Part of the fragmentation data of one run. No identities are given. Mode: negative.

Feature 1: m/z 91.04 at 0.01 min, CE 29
mz	abundance %
70.94	0.15
72.91	0.03
89.03	0.18
90.82	100.00

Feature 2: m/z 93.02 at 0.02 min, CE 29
mz	abundance %
61.94	0.03
72.94	0.08
74.05	0.04
92.69	100.00

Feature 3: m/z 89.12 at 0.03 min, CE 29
mz	abundance %
88.80	100.00

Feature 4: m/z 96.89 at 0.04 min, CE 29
mz	abundance %
52.76	4.51
96.87	100.00

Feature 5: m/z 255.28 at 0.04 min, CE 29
mz	abundance %
153.10	5.55
192.66	2.17
195.97	12.52
209.05	3.74
211.08	15.86
222.84	4.20
231.03	3.07
237.08	46.73
245.72	3.74
255.30	100.00

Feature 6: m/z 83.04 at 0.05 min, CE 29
mz	abundance %
82.88	100.00

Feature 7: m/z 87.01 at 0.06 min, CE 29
mz	abundance %
85.89	6.68
86.78	100.00

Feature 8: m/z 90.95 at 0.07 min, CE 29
mz	abundance %
60.06	0.05
70.90	0.08
90.66	100.00

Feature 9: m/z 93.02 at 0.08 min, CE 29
mz	abundance %
91.83	4.35
92.81	100.00

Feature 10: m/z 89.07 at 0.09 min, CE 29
mz	abundance %
58.96	0.05
88.76	100.00

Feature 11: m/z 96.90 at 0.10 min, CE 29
mz	abundance %
52.69	2.96
96.76	100.00

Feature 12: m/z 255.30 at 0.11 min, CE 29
mz	abundance %
167.00	5.18
187.64	5.21
193.10	13.82
209.80	18.09
211.65	8.21
232.48	7.75
236.98	50.59
238.02	6.60
240.90	10.28
255.20	100.00

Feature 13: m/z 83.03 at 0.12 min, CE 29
mz	abundance %
82.71	100.00

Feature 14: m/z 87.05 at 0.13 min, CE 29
mz	abundance %
85.76	4.82
86.75	100.00

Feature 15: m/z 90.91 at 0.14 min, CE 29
mz	abundance %
89.87	4.65
90.82	100.00

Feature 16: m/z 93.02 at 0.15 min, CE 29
mz	abundance %
61.91	0.03
71.98	0.03
92.82	100.00

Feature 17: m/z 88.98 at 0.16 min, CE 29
mz	abundance %
87.77	5.53
88.70	100.00

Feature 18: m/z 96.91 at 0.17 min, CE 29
mz	abundance %
52.66	3.75
96.90	100.00

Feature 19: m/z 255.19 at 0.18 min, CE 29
mz	abundance %
182.26	6.08
184.28	7.24
209.98	6.49
214.81	4.58
234.08	19.14
236.07	6.34
236.94	40.38
243.38	4.69
244.87	7.15
255.27	100.00

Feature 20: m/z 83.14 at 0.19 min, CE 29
mz	abundance %
82.75	100.00

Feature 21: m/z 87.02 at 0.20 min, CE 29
mz	abundance %
86.06	6.01
86.78	100.00

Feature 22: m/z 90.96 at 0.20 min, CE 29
mz	abundance %
59.91	0.03
90.68	100.00

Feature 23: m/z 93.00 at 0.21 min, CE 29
mz	abundance %
58.89	0.26
92.79	100.00

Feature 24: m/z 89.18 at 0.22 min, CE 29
mz	abundance %
88.66	100.00

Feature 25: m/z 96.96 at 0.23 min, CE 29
mz	abundance %
52.64	2.31
96.70	100.00

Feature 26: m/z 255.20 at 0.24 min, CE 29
mz	abundance %
150.37	4.59
179.84	5.81
211.00	4.72
237.07	49.10
238.13	7.59
241.66	12.23
242.91	6.36
244.98	23.49
253.28	7.23
255.32	100.00

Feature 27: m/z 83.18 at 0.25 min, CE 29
mz	abundance %
82.75	100.00

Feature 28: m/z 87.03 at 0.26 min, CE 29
mz	abundance %
85.88	6.24
86.76	100.00

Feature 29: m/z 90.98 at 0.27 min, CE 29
mz	abundance %
59.91	0.04
90.78	100.00

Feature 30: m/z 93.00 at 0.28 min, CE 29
mz	abundance %
91.99	6.79
92.86	100.00

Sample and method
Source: Nicotiana tabacum
Sample: strain: White Burley; method: LC-MS negative ion mode, Thermo LTQ; material: leaf
Data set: M-CMV infected Nicotiana tabacum
Repository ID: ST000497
